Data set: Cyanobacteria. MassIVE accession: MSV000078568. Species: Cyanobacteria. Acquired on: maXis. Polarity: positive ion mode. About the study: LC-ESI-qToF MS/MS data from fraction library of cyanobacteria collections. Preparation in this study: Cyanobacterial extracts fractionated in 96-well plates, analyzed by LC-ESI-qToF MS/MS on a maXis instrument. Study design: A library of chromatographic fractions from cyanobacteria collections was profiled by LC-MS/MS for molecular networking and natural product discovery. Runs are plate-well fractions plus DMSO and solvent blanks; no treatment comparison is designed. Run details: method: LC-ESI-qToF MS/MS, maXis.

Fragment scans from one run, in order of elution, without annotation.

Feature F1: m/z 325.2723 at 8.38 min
- Abundant (over 40%): 325.2714
- Less abundant (10 to 40%): 173.0956, 191.1098, 277.2174, 283.2650
- Low abundance (up to 10%): 213.0864, 244.2421, 179.1410, 130.0663, 286.3029, 122.0539, 237.2293, 129.0627, 323.2535, 323.2864, 165.0767, 259.2050, 286.7696, 294.2939, 109.0657, 149.0960, 107.0814, 184.9911, 219.1371, 97.0253, 123.1227, 220.1487, 145.0997

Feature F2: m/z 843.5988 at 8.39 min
- Abundant (over 40%): 433.2925
- Less abundant (10 to 40%): 434.2946, 415.2816
- Low abundance (up to 10%): 416.2832, 435.2980, 347.2179, 348.2221, 433.4190, 430.2678, 429.2586, 436.2893

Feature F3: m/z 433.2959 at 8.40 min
- Abundant (over 40%): 433.2941
- Less abundant (10 to 40%): 415.2825
- Low abundance (up to 10%): 347.2190, 416.2864, 417.2900, 348.2222

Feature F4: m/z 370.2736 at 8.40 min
- Abundant (over 40%): 370.2711
- Low abundance (up to 10%): 299.1875, 333.2748, 355.0380, 95.0883, 356.3442, 281.1806, 219.2134, 240.0177, 267.2060, 304.9003, 318.2104, 307.2611, 325.8212, 235.1523, 287.9435, 346.2326, 354.3173, 365.8026, 316.1581, 334.2820, 300.1922, 327.1626

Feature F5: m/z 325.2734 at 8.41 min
- Abundant (over 40%): 325.2706
- Low abundance (up to 10%): 286.3201, 246.1399, 277.2043, 280.7148, 323.2502, 107.0484, 162.0298, 281.1641, 230.0226, 298.2298, 233.1878, 307.2576, 229.1300, 299.2136, 279.2228, 299.1854, 137.0581, 191.1099, 235.1370, 237.1771, 244.2357, 273.7063, 317.2002

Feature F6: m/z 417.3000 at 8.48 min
- Abundant (over 40%): 417.2959, 415.2810
- Less abundant (10 to 40%): 414.3223, 163.1484, 290.2230, 400.3266, 315.1977, 291.1916, 349.2686, 274.2104, 399.2937, 399.3289, 414.2711, 316.1905, 380.2168, 149.0533, 397.2662, 171.1156, 338.1176, 278.2527
- Low abundance (up to 10%): 377.1958, 190.1015, 217.1820, 390.2797, 399.2403, 150.0663, 135.1171, 188.1199

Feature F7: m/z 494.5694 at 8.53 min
- Abundant (over 40%): 494.5656
- Less abundant (10 to 40%): 453.2968, 415.2842
- Low abundance (up to 10%): 333.1622, 385.3294, 238.0853, 214.9731, 191.1099, 374.2983, 453.3330, 152.0766, 195.1397, 212.1228, 167.0000, 245.0047, 305.1749, 151.1160, 189.1669, 241.1600, 206.0906, 308.2108, 416.2879, 242.2846, 308.1339, 429.3344, 267.1312, 396.3225, 470.0095

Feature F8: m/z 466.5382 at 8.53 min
- Abundant (over 40%): 466.5333
- Less abundant (10 to 40%): 464.3097, 370.2738
- Low abundance (up to 10%): 303.1513, 270.3352, 172.0531, 415.2976, 379.1076, 452.1759, 225.0690, 354.2294, 185.0820, 333.1985, 348.2603, 151.1527, 309.1654, 145.0972, 223.1472, 429.3550, 298.1680, 326.6696, 391.2789, 388.3671, 287.1943, 418.3696, 165.0843, 242.2769, 382.1947

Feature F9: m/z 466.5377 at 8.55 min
- Abundant (over 40%): 466.5332
- Low abundance (up to 10%): 367.2491, 391.2827, 464.3105, 463.3206, 417.2632, 448.2357, 448.3748, 463.7864, 287.1953, 451.3274, 239.1674, 285.1773, 451.2747, 279.2494, 179.1420, 385.7747, 351.1820, 377.2110, 462.8011, 188.1034, 389.2500, 108.0474, 346.2463, 203.1722, 227.2419, 271.0850, 338.2711

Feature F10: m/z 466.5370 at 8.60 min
- Abundant (over 40%): 466.5346
- Less abundant (10 to 40%): 198.0950
- Low abundance (up to 10%): 276.2012, 369.2441, 414.0734, 327.1877, 332.1456, 463.3350, 464.3590, 117.0704, 353.2064, 135.0823, 315.0901, 319.1945, 247.0368, 297.1926, 393.2220, 172.1288, 268.1665, 370.2691, 464.3008, 267.1831, 157.0998, 329.2357, 332.9441, 451.3442, 151.1110, 311.0930

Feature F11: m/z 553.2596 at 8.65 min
- Abundant (over 40%): 553.2550
- Less abundant (10 to 40%): 551.3660, 551.3314
- Low abundance (up to 10%): 375.2793, 416.2917, 419.1798, 160.1252, 95.0495, 264.1953, 309.2353, 140.0662, 251.0792, 338.2784, 387.2185, 169.1027, 421.3341, 550.3378, 209.0957, 415.2809, 518.2224, 149.0191, 226.1062, 294.2184, 536.3472, 178.1152, 550.3676, 159.0792, 259.0926

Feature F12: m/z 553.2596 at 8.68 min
- Abundant (over 40%): 553.2537
- Less abundant (10 to 40%): 551.3525
- Low abundance (up to 10%): 420.1839, 509.2823, 419.1838, 231.1316, 525.7935, 191.9085, 396.3658, 455.2364, 333.2114, 399.1682, 513.2595, 217.1290, 381.2883, 308.1302, 373.2206, 346.1832, 299.1549, 338.1648, 356.1261, 550.4230, 279.2308, 333.1729, 371.1817, 551.4554, 216.9149, 245.1167

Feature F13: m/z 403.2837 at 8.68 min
- Abundant (over 40%): 403.2816
- Less abundant (10 to 40%): 401.3005, 383.3314
- Low abundance (up to 10%): 333.3618, 203.0360, 161.0811, 161.1266, 400.2888, 157.1072, 224.0458, 251.1359, 327.2324, 235.1033, 209.0755, 227.0918, 366.3223, 179.1286, 277.2407, 284.2537, 137.0976, 171.1145, 231.1831, 261.1566, 400.3203, 355.2596

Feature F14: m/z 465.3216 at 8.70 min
- Abundant (over 40%): 465.3197, 179.0663
- Less abundant (10 to 40%): 361.2680, 151.0344
- Low abundance (up to 10%): 365.2690, 220.0392, 286.2605, 447.3030, 147.0986, 249.9168, 181.0222, 391.2983, 211.1903, 224.9673, 423.3207, 276.2342, 417.2668, 449.2601, 449.3403, 179.0061, 189.0911, 353.2662, 463.3030, 137.0557, 154.1773, 163.8513, 192.0767, 320.0804

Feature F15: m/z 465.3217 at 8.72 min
- Abundant (over 40%): 465.3171, 151.0357, 179.0692
- Less abundant (10 to 40%): 164.0830, 196.0694, 423.3126, 423.2801, 277.2129, 365.2633, 323.8838, 431.3093
- Low abundance (up to 10%): 353.2623, 311.6759, 361.2652, 463.2942, 432.3102, 462.3105, 450.4377, 331.6850, 303.1094, 109.0655, 219.0541, 347.2666, 169.0923, 319.2619, 430.2618, 123.0872, 212.2415

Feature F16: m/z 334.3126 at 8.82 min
- Abundant (over 40%): 332.2939, 334.3089, 239.2372
- Less abundant (10 to 40%): 247.2054, 105.0706, 95.0844, 205.1976, 240.2384, 222.1833, 224.2022, 122.0970
- Low abundance (up to 10%): 149.1319, 228.2329, 109.0987, 203.1740, 248.2130, 258.2795, 111.1183, 271.1209, 275.1602, 123.1247, 163.1466, 164.1521, 226.2228, 252.2341, 184.1717, 220.1897, 116.0626

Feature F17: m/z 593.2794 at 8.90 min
- Abundant (over 40%): 593.2759
- Low abundance (up to 10%): 533.2501, 461.2305, 534.2510, 591.3658, 459.2173, 460.2264, 562.8713, 288.9202, 492.2403, 535.2578, 561.3165, 345.2359, 556.3551, 226.1720, 275.0083, 507.2513, 483.3316, 519.2258, 344.1422, 377.2379, 550.2487, 326.0977, 505.2642, 368.1969, 505.2226, 573.3914, 413.8587

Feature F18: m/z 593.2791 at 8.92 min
- Abundant (over 40%): 593.2747
- Less abundant (10 to 40%): 533.2474, 591.3762
- Low abundance (up to 10%): 534.2542, 461.2358, 505.2267, 590.3618, 462.2462, 313.2069, 519.2299, 561.2950, 246.1176, 401.2701, 195.0365, 493.2434, 435.2635, 492.2664, 495.5761, 575.3817, 211.1525, 238.1124, 547.4287, 549.2489, 591.4619, 433.1981, 534.3121, 509.0022, 165.1300

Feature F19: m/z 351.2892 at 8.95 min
- Abundant (over 40%): 351.2870
- Less abundant (10 to 40%): 349.2875
- Low abundance (up to 10%): 311.2930, 349.1819, 333.2758, 331.2502, 256.1822, 297.8275, 99.8827, 199.1654, 137.0556, 272.2953, 346.1461, 297.1684, 305.2198, 334.2926, 337.1846, 170.1992, 295.2878, 335.2702, 131.1625, 137.0929, 310.1738, 283.1641, 349.3321, 101.0578, 166.0957, 213.1878

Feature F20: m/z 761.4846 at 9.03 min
- Abundant (over 40%): 761.4805
- Less abundant (10 to 40%): 419.2007
- Low abundance (up to 10%): 167.0693, 673.3884, 759.4774, 503.2966, 291.1584, 379.2086, 571.2859, 521.3105, 757.4603, 625.3694, 759.5279, 307.1214, 561.3433, 431.2007, 575.3594, 727.4799, 473.2469, 447.2297, 485.2563, 249.1057, 191.0678, 728.4839, 434.2281, 389.1660, 628.3824, 616.3876

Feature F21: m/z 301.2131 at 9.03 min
- Abundant (over 40%): 301.2097, 258.2508
- Less abundant (10 to 40%): 257.2494
- Low abundance (up to 10%): 240.2403, 239.2341, 275.2725, 110.1031, 238.2203, 146.1269, 177.1470, 241.2473, 276.2609, 235.0881, 259.2457, 172.1392, 228.2330, 153.1396, 180.2332, 243.0831, 125.1316, 280.0914, 145.1163, 206.8598, 101.0578, 141.1636, 179.0807, 298.3431, 96.0904

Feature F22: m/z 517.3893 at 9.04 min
- Abundant (over 40%): 517.3863, 240.2397
- Less abundant (10 to 40%): 258.2480, 499.3734, 515.3400, 239.2371, 257.2451, 205.0814, 123.1156, 477.3367, 359.2892, 103.0796, 515.3574, 259.2555
- Low abundance (up to 10%): 415.2798, 241.2433, 431.2776, 416.2766, 360.2849, 474.2690, 301.1722, 485.4167, 221.2230, 477.2864, 276.2549, 479.3100, 193.0901, 435.2657

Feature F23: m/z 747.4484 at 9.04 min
- Abundant (over 40%): 745.4884, 747.4424
- Less abundant (10 to 40%): 661.3651, 615.3325, 662.3707, 431.1995, 701.4104, 461.2442, 419.2868, 451.3236, 744.4807, 631.3583, 702.3954, 729.4282, 291.1627, 682.4281, 392.2833, 601.3493, 493.2561, 473.2497, 589.3494, 357.1996, 353.1881, 395.2118, 591.3315
- Low abundance (up to 10%): 379.2113, 551.3040, 463.3030

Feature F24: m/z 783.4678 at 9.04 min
- Abundant (over 40%): 783.4647
- Less abundant (10 to 40%): 781.4557, 391.1775, 543.2910, 655.3486, 429.1992, 527.2302, 167.0643, 415.1714, 525.2749, 184.0733, 266.0776, 211.0587, 780.4496, 657.3565, 295.1157, 324.1097, 389.1558, 455.2047, 357.2125, 375.2860, 625.4024, 238.0790, 347.2469, 359.2213, 695.3735, 527.3072, 279.0797

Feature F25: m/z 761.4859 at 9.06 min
- Abundant (over 40%): 761.4789
- Less abundant (10 to 40%): 419.2010, 673.3913, 759.4554, 431.2044
- Low abundance (up to 10%): 543.3240, 561.3377, 521.2987, 367.1715, 575.3614, 503.2975, 351.2846, 363.1805, 461.2426, 675.4069, 583.3515, 727.4714, 459.2431, 335.1471, 445.2510, 523.3263, 223.1302, 655.3943, 433.3026, 601.3750, 319.1161, 407.3059, 429.2428

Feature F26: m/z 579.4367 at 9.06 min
- Abundant (over 40%): 301.2111, 579.4327
- Less abundant (10 to 40%): 302.2139, 577.3765
- Low abundance (up to 10%): 319.2229, 265.1104, 576.3489, 577.4612, 208.1441, 449.1968, 303.2198, 343.1902, 561.4462, 393.2127, 164.1470, 216.0979, 577.1262, 307.2260, 447.4101, 203.0814, 299.1653, 169.0975, 233.1269, 559.2460, 563.3483, 419.3021, 158.9637, 247.0743

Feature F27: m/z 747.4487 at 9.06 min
- Abundant (over 40%): 747.4434, 745.4857
- Less abundant (10 to 40%): 661.3726, 357.1977, 701.4006, 551.2940, 510.2946, 702.3990, 413.2329, 615.3302, 659.3865, 503.3341, 351.2843, 421.3023, 744.4708, 657.3918, 225.0737, 211.0551, 580.3571, 621.3383, 591.3264, 493.2443, 511.2670, 743.4703, 503.2626, 340.1992, 505.2782, 431.2144

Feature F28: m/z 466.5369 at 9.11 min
- Abundant (over 40%): 466.5349
- Less abundant (10 to 40%): 464.2874, 463.2874
- Low abundance (up to 10%): 423.2831, 242.2865, 181.1588, 113.8858, 282.1436, 137.0906, 463.4905, 321.2030, 293.1747, 327.2524, 290.1868, 323.2574, 464.3385, 397.0239, 422.3069, 423.3546, 227.0648, 418.2783, 385.2080, 426.1480

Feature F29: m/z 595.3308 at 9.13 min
- Abundant (over 40%): 595.3277
- Less abundant (10 to 40%): 593.2720
- Low abundance (up to 10%): 508.2864, 421.2391, 567.2931, 422.2437, 479.2388, 523.3003, 509.2856, 510.3030, 493.2632, 568.2987, 566.2780, 533.2546, 592.3730, 476.2562, 452.2223, 522.2996, 157.0624, 269.1321, 460.2143, 393.2339, 551.4268, 593.3705, 310.2791, 164.1113, 233.0693, 235.1949

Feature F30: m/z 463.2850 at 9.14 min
- Abundant (over 40%): 463.2859, 351.2892
- Less abundant (10 to 40%): 221.0739, 135.0551, 461.3163, 355.2203, 461.3297, 442.3768, 460.2826, 450.7717, 145.0995, 373.2708, 384.2907, 295.1443, 318.2387, 445.3245, 460.3408, 151.0425, 303.1719, 444.2416, 259.1856, 321.2567, 423.2934, 249.2628, 117.0747, 121.0642, 242.2738, 153.9945

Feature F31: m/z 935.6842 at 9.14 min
- Abundant (over 40%): 479.3332, 480.3364
- Less abundant (10 to 40%): 164.0804, 151.0376
- Low abundance (up to 10%): 179.0667, 481.3334, 445.3276, 427.3138, 482.3364, 935.6788, 139.0345, 273.2224, 183.0820, 197.0767, 681.4083, 932.5767, 295.3153, 535.3199, 256.2747, 478.9051, 555.3042, 136.0464, 465.3478, 608.3143, 177.0623, 181.0410, 199.1469, 249.0806

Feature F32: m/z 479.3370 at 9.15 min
- Abundant (over 40%): 479.3336
- Less abundant (10 to 40%): 151.0361, 179.0676, 477.3185, 445.3274
- Low abundance (up to 10%): 164.0817, 289.2489, 191.0674, 196.0654, 461.3276, 439.3102, 446.3355, 213.0754, 324.2913, 301.2104, 369.1947, 476.3044, 178.0628, 240.2724, 376.2868, 195.0827, 375.2851, 163.0743, 148.0490, 178.2322, 303.2692, 122.0605, 124.9758

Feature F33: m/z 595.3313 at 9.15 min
- Abundant (over 40%): 595.3266
- Less abundant (10 to 40%): 421.2384
- Low abundance (up to 10%): 567.2953, 522.2978, 593.2725, 479.2463, 568.3024, 533.2557, 566.2914, 422.2451, 523.3046, 493.2532, 476.2573, 423.2474, 494.2652, 508.2826, 466.2316, 505.2208, 507.2763, 535.3073, 465.2255, 592.3929, 435.2536, 538.2402, 201.1745, 462.2311, 159.0894, 348.9814

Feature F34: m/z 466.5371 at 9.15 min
- Abundant (over 40%): 466.5352
- Low abundance (up to 10%): 282.1494, 463.2899, 464.2773, 135.0489, 351.2926, 463.3402, 130.0867, 336.1698, 233.2274, 265.1118, 155.0337, 217.1204, 279.1830, 461.1715, 173.0257, 420.0364, 334.2130, 161.0636, 203.0192, 319.2267, 247.1559, 386.2403, 201.1265, 221.0739, 283.1477, 305.8917, 355.0006

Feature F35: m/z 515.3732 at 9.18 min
- Abundant (over 40%): 515.3717
- Less abundant (10 to 40%): 413.2670, 497.3627, 357.2684, 329.2109, 414.2727, 373.2660, 111.0807, 231.1002, 239.2324, 257.2446, 163.1187, 165.0947, 404.3350, 152.1528, 327.3177, 343.2424, 304.2927, 100.8620, 238.1223, 319.1096, 243.9468, 351.1936
- Low abundance (up to 10%): 213.0429, 245.1873, 513.2648, 327.2205, 278.0670

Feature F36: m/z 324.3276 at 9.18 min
- Abundant (over 40%): 324.3242
- Less abundant (10 to 40%): 247.2392, 177.1684, 283.2626, 265.2519
- Low abundance (up to 10%): 153.1241, 220.2108, 190.0385, 197.1748, 163.1532, 299.9029, 181.1645, 307.2559, 139.1117, 191.1844, 248.2587, 294.2701, 322.1567, 285.2696, 158.1194, 179.1742, 283.8751, 167.1391, 184.1718, 189.0904, 254.2528, 263.1453, 121.1037

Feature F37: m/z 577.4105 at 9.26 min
- Abundant (over 40%): 577.4052
- Less abundant (10 to 40%): 361.1964
- Low abundance (up to 10%): 135.0414, 575.3721, 291.1567, 320.1931, 221.0748, 151.0721, 235.1644, 349.2038, 263.1251, 575.4271, 364.2097, 559.3948, 275.1591, 277.1379, 301.2152, 305.1678, 264.1278, 362.2035, 147.1158, 255.1389, 315.8930, 383.2190, 195.0954, 387.3248, 254.2908, 211.1299

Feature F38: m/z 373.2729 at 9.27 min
- Abundant (over 40%): 373.2696
- Less abundant (10 to 40%): 371.1683, 235.1342, 185.0940, 165.0895, 299.2827
- Low abundance (up to 10%): 107.0465, 185.0561, 280.1551, 316.2115, 275.2696, 95.0865, 371.2467

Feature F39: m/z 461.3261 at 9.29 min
- Abundant (over 40%): 461.3248
- Less abundant (10 to 40%): 443.3109
- Low abundance (up to 10%): 459.3884, 444.3127, 445.3801, 458.3745, 327.2172, 173.0940, 440.5085, 313.1960, 375.2430, 364.1417, 351.2088, 243.2047, 177.1660, 157.1076, 351.2807, 359.3154, 362.2414, 420.3471, 327.2784, 337.1490, 419.2786, 279.1870, 287.1476, 303.1865, 383.4298, 195.0956

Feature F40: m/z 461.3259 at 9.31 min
- Abundant (over 40%): 461.3238
- Less abundant (10 to 40%): 443.3144
- Low abundance (up to 10%): 441.3745, 444.3188, 459.3503, 459.3794, 439.3141, 134.1057, 459.2920, 458.4116, 291.2256, 438.3384, 273.1898, 147.1133, 145.1093, 156.0713, 382.1909, 219.0972, 375.2587, 163.1110, 203.1100, 325.6741, 419.2699, 440.2598, 149.0258, 228.7989, 421.3060, 175.1186

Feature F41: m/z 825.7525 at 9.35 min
- Abundant (over 40%): 413.3785, 423.3446, 414.3777
- Less abundant (10 to 40%): 424.3485, 425.3487
- Low abundance (up to 10%): 415.3829, 426.3515, 427.3204, 823.5247, 133.1027, 342.3211, 635.4425, 307.0834, 340.0528, 311.1671, 109.0659, 423.4330, 421.4204, 428.3207, 523.3418, 97.0665, 149.1371, 567.3122, 235.0365, 466.5263, 519.1024, 177.1260, 454.1633

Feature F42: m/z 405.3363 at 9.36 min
- Abundant (over 40%): 405.3350, 387.3231
- Less abundant (10 to 40%): 135.1126, 327.1847, 207.0988, 321.2701, 133.0684
- Low abundance (up to 10%): 203.1867, 403.2256, 403.3149, 107.0905, 327.3250, 217.1998, 275.2795, 402.2909, 259.2372, 347.2933, 402.9995, 297.2583, 391.1731, 115.0380, 122.0606, 145.0950, 165.0256, 273.2656, 334.3115, 97.1038, 169.1211

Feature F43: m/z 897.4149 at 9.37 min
- Abundant (over 40%): 897.4073
- Less abundant (10 to 40%): 455.1875, 809.3652, 197.0814
- Low abundance (up to 10%): 893.5015, 307.1157, 357.1717, 499.2975, 340.6735, 267.1250, 807.5162, 239.0861, 431.9079, 895.4921, 111.0870, 277.2213, 884.6850, 895.4048, 276.0826, 711.2919, 720.3870, 147.0410, 198.0926, 335.1017, 451.3092, 466.2177, 273.8911, 292.1129

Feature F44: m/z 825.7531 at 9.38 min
- Abundant (over 40%): 413.3780
- Less abundant (10 to 40%): 423.3430, 414.3794, 424.3439
- Low abundance (up to 10%): 415.3796, 329.3157, 395.3542, 422.3226, 385.2946, 175.1503, 485.3254, 245.1996, 291.2020, 825.7430, 163.1568, 505.3194, 255.2153, 167.1186, 299.2863, 390.1817, 136.1185, 227.1732, 188.9946, 149.1336, 413.4442, 97.0664, 190.0715, 241.1923

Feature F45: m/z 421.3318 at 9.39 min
- Abundant (over 40%): 421.3300, 319.2243
- Less abundant (10 to 40%): 291.1936, 403.3186, 177.1251, 250.1906
- Low abundance (up to 10%): 320.2293, 149.0946, 278.2217, 279.1929, 307.2241, 381.3575, 292.1938, 404.3231, 318.2159, 290.1858, 293.2032, 150.0962, 178.1297, 249.1792, 345.3040, 347.2412, 267.1910, 387.3261, 380.3406, 185.0806, 382.1855, 361.2984

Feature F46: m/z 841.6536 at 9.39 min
- Abundant (over 40%): 443.3120, 444.3133
- Less abundant (10 to 40%): 341.2039, 421.3298, 329.2036, 445.3168, 422.3283, 425.2983, 313.1737
- Low abundance (up to 10%): 345.1661, 424.3483, 302.1785, 243.1299, 423.3428, 285.2718, 280.2417, 331.2253, 174.1350, 391.1060, 471.3397, 494.5810, 413.3759, 296.1611, 243.1082, 272.1644, 307.1357, 317.1287, 605.4417

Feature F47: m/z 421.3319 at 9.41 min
- Abundant (over 40%): 421.3284
- Less abundant (10 to 40%): 319.2243, 291.1947, 403.3181, 320.2254, 149.0931
- Low abundance (up to 10%): 278.2220, 404.3250, 292.1948, 177.1239, 307.2246, 318.2100, 259.2026, 290.1830, 250.1921, 419.2641, 419.3138, 321.2304, 305.2049, 380.3475, 279.2207, 308.2912, 235.1310, 249.1820, 290.2173, 362.2851, 310.2127, 279.1988

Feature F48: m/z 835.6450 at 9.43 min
- Abundant (over 40%): 421.3285, 422.3295
- Less abundant (10 to 40%): 413.3730, 319.2282, 411.2892, 152.0496, 149.1043, 443.3052, 423.3362, 502.3213, 415.2044, 509.1694, 706.9346
- Low abundance (up to 10%): 392.2717, 435.2726, 467.3338, 799.5324, 255.2055, 541.2863, 217.1556, 463.2553, 566.4425, 171.9905, 395.1111, 425.3586, 453.3660, 263.1161, 305.1124

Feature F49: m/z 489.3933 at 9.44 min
- Abundant (over 40%): 489.3912
- Less abundant (10 to 40%): 449.3029
- Low abundance (up to 10%): 413.3853, 220.1042, 265.1408, 411.3080, 450.3026, 209.0958, 355.2517, 249.1184, 451.3636, 472.3109, 207.1376, 429.2946, 199.0824, 467.3077, 245.1074, 452.2901, 109.0697, 389.2932, 423.3917, 291.0997, 469.4141, 315.2209, 328.1497, 363.1049, 475.3602, 487.3165

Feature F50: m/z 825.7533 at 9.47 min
- Abundant (over 40%): 413.3775, 414.3824
- Less abundant (10 to 40%): 415.3763, 97.0645, 227.1760, 141.0550, 395.3686, 411.2868
- Low abundance (up to 10%): 201.1745, 77.8849, 411.3561, 436.2657, 269.0279, 457.0094, 808.4490, 331.1274, 365.2016, 379.3402, 821.3803, 319.2303, 255.0561, 259.0928, 480.5488, 270.1487, 318.3242, 478.1826, 589.3498, 823.5511

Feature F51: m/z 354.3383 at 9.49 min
- Abundant (over 40%): 354.3365
- Less abundant (10 to 40%): 282.3159, 312.3247, 331.3011
- Low abundance (up to 10%): 268.2994, 294.3186, 213.1389, 199.1529, 283.3256, 167.1495, 277.1883, 350.2992, 313.1999, 147.0072, 306.8849, 109.1053, 238.2545, 334.7849, 338.3193, 352.3286
